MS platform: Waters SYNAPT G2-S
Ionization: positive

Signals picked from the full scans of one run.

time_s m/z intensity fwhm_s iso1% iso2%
112 853.7193 7.9e2 20 48 -
112 357.2350 6.7e2 17 - -
112 911.7202 6.1e2 17 91 -
112 659.4770 5.5e2 15 - -
113 215.1274 6.3e2 6 - -
113 269.0989 5.7e2 25 - -
113 899.7273 5.2e2 6 - -
115 895.7233 1.3e3 17 - -
115 301.0757 7.5e2 14 - -
115 381.1786 6.7e2 50 - -
115 371.2242 5.9e2 12 - -
115 402.3518 5.8e2 11 - -
115 367.3335 5.2e2 20 - -
115 845.6940 5.0e2 15 - -
116 896.7017 8.6e2 21 - -
116 178.1300 5.9e2 16 - -
117 133.0645 1.2e3 68 - -
117 879.7417 9.8e2 28 - -
117 140.9981 7.2e2 79 - -
117 379.2183 5.7e2 32 - -
117 429.2280 5.6e2 26 - -
118 112.0868 1.2e3 47 - -
118 552.4984 7.6e2 11 - -
118 733.5367 6.5e2 24 - -
118 920.7008 4.9e2 21 - -
119 515.4021 1.4e3 8 - -
119 601.5055 8.6e2 20 - -
119 397.2645 6.9e2 6 - -
119 898.7109 6.4e2 13 - -
119 415.2517 6.0e2 12 - -
119 604.5297 5.5e2 16 - -
120 895.7387 5.8e2 9 - -
120 856.7384 4.9e2 54 - -
121 555.3540 8.6e2 19 - -
121 603.5388 6.9e2 21 - -
121 383.3275 6.1e2 29 - -
121 97.0756 5.5e2 66 - -
121 149.1321 5.0e2 26 - -
122 335.1238 9.6e2 8 - -
122 409.2721 8.2e2 23 - -
122 891.6914 5.7e2 17 - -
122 365.1363 4.9e2 31 - -
124 554.3744 1.5e3 10 - -
124 329.2125 8.0e2 24 - -
124 881.7419 7.0e2 10 - -
124 402.3576 5.4e2 30 - -
124 100.9565 5.2e2 45 - -
125 250.1179 7.2e2 24 - -
125 381.1730 6.7e2 15 - -
125 381.2443 6.3e2 17 - -
125 301.1390 5.4e2 29 - -
125 137.0825 5.4e2 28 - -
125 937.7291 5.1e2 9 - -
125 365.2656 5.1e2 20 - -
126 555.3732 8.8e2 6 - -
126 335.1209 8.2e2 31 - -
126 441.3172 7.4e2 38 - -
126 537.4756 6.9e2 17 - -
126 233.0715 6.6e2 13 - -
126 179.1277 6.3e2 16 - -
126 483.3594 5.7e2 16 - -
126 719.5173 5.5e2 7 - -
126 337.1028 4.9e2 26 - -
127 921.7326 1.1e3 23 - -
127 592.1292 6.6e2 6 - -
127 923.7504 5.3e2 21 - -
127 282.2194 4.9e2 28 - -
127 458.2738 4.9e2 33 - -
127 705.5075 4.8e2 10 - -
128 427.2762 8.4e2 22 - -
128 871.7203 7.7e2 14 - -
128 896.7376 6.0e2 20 - -
128 270.2769 5.6e2 6 - -
128 467.3726 5.0e2 21 - -
129 577.5196 1.6e3 10 - -
129 219.0473 7.1e2 29 - -
129 882.7533 6.9e2 72 - -
129 427.2832 5.4e2 27 - -
130 919.7019 9.2e2 7 63 -
130 911.6923 7.7e2 10 - -
130 913.7112 6.0e2 8 - -
130 922.7216 5.9e2 8 - -
130 495.4325 5.9e2 20 - -
130 521.3229 5.3e2 8 - -
130 565.5165 5.2e2 9 - -
131 457.2601 7.1e2 19 - -
131 233.0792 5.0e2 8 - -
133 515.4152 1.6e3 22 - -
133 429.2378 1.5e3 36 - -
133 869.7072 8.1e2 6 - -
133 215.1250 6.9e2 31 - -
134 313.2765 5.9e2 8 - -
134 923.7203 5.1e2 9 - -
135 284.2940 6.6e2 28 - -
135 240.2316 6.3e2 55 - -
135 371.2215 5.6e2 19 - -
136 295.1956 1.2e3 33 - -
136 919.7200 6.3e2 11 - -
136 843.6734 5.6e2 40 - -
136 282.2772 4.9e2 30 - -
138 395.1658 7.2e2 74 - -
138 357.2361 6.6e2 32 - -
138 338.3326 6.0e2 6 - -
138 397.2686 5.5e2 12 - -
138 180.1244 5.0e2 129 - -
138 537.4758 4.8e2 12 - -
139 853.7239 6.0e2 20 - -
139 455.3368 5.2e2 13 - -
139 459.2699 5.0e2 22 - -
139 430.2402 4.8e2 31 - -
140 509.4497 9.2e2 29 - -
140 752.5865 6.9e2 8 - -
140 281.0983 5.3e2 37 - -
141 555.3649 1.3e3 16 - -
141 523.4620 9.1e2 8 - -
141 658.4695 6.9e2 35 - -
141 831.6749 6.7e2 14 - -
141 575.0879 6.2e2 8 - -
141 233.0714 6.0e2 11 - -
141 230.8859 5.9e2 9 - -
141 917.6932 5.1e2 18 - -
143 538.4011 1.2e3 7 - -
143 327.0690 7.7e2 9 - -
144 457.2747 1.8e3 7 - -
144 603.5206 6.8e2 6 - -
144 198.9394 6.5e2 20 - -
144 177.1137 6.5e2 10 - -
144 922.7372 5.7e2 40 - -
144 230.1407 4.9e2 57 - -
145 871.7074 7.2e2 21 - -
145 599.5044 6.1e2 10 - -
145 855.7206 5.5e2 14 - -
145 597.0907 5.3e2 14 - -
146 550.6313 7.6e2 11 - -
146 326.2167 7.1e2 17 - -
146 601.5024 5.2e2 10 - -
146 539.3841 4.8e2 13 - -
147 578.5170 8.1e2 14 - -
147 869.6997 7.3e2 15 - -
147 301.1398 6.2e2 9 - -
147 857.7528 5.2e2 28 - -
148 414.2720 5.4e2 10 - -
148 395.1602 4.8e2 12 - -
149 457.2674 1.6e3 16 - -
149 935.7097 5.4e2 11 - -
149 483.3720 5.0e2 17 - -
150 921.7245 9.8e2 19 - -
150 691.4940 5.0e2 7 - -
152 161.0966 1.6e3 9 - -
152 137.1072 5.8e2 51 - -
152 121.1009 5.6e2 19 - -
152 137.0814 5.4e2 13 - -
152 165.1131 5.2e2 40 - -
152 113.1073 5.1e2 8 - -
152 148.0859 5.0e2 23 - -
153 137.9651 5.6e2 7 - -
153 178.1309 5.3e2 9 - -
153 415.2277 5.0e2 8 - -
154 409.2681 7.5e2 19 - -
154 430.3845 7.1e2 19 - -
154 415.2503 5.5e2 20 - -
154 381.2483 5.2e2 11 - -
154 458.2730 5.2e2 4 - -
154 845.6910 5.0e2 29 - -
155 658.4685 6.0e2 13 - -
155 604.5346 5.9e2 28 - -
155 337.1023 5.8e2 33 - -
155 509.4558 5.6e2 44 - -
156 414.2653 9.7e2 23 - -
156 523.4606 9.6e2 13 - -
156 575.0878 6.3e2 9 - -
156 879.7502 5.7e2 3 - -
157 538.3823 8.9e2 12 - -
157 551.4855 5.8e2 11 - -
157 912.7004 5.1e2 15 - -
157 719.5179 5.1e2 24 - -
158 309.2027 8.0e2 42 - -
158 752.5876 6.3e2 18 - -
158 371.2267 5.3e2 25 - -
158 495.4392 5.1e2 7 - -
159 896.7255 1.2e3 20 - -
159 271.2628 5.2e2 37 - -
159 313.2112 5.1e2 35 - -
159 920.7045 5.0e2 12 - -
159 896.6913 4.9e2 19 - -
161 365.2004 1.2e3 15 - -
161 614.4357 7.0e2 24 - -
162 922.7232 7.0e2 37 - -
162 880.7287 6.0e2 13 - -
162 924.7361 5.1e2 24 - -
163 919.7049 7.7e2 13 - -
163 539.3913 7.1e2 21 - -
163 281.0492 5.4e2 20 - -
163 321.2064 4.8e2 13 - -
164 911.7073 8.2e2 6 - -
164 459.2751 6.8e2 10 - -
164 881.7356 6.6e2 16 - -
164 442.2917 5.7e2 11 - -
164 895.6795 5.0e2 10 - -
165 601.5221 8.6e2 10 - -
